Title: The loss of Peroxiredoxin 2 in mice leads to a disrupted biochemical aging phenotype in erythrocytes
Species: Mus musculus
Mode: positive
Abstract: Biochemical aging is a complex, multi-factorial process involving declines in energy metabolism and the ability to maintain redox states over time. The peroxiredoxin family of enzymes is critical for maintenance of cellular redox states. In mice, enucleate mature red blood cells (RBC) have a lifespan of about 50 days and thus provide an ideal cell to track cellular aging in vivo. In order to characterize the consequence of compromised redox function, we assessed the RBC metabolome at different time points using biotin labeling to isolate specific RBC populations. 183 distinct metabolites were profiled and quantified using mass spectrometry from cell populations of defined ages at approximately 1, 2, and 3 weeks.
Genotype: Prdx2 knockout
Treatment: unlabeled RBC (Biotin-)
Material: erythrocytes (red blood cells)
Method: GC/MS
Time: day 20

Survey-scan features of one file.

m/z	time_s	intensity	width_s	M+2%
146.3	1075	7.9e4	1	-
72.1	1076	1.2e5	2	-
325.5	1076	7.1e4	4	-
268.1	1076	7.5e4	3	-
222.1	1076	6.7e4	7	-
326.5	1076	8.2e4	2	-
190.5	1076	9.2e4	3	-
429.2	1077	1.1e5	4	-
197.2	1077	1.0e5	3	-
308.8	1077	6.2e4	2	-
356.1	1077	7.4e4	3	-
132.3	1078	8.0e4	4	-
279.4	1078	1.0e5	1	-
269.1	1078	6.8e4	2	-
414.9	1078	1.3e5	2	-
284.2	1078	6.6e4	3	-
146.1	1080	7.6e4	2	-
57.2	1080	7.0e4	2	-
96.8	1081	7.2e4	1	-
115.0	1081	7.7e4	1	-
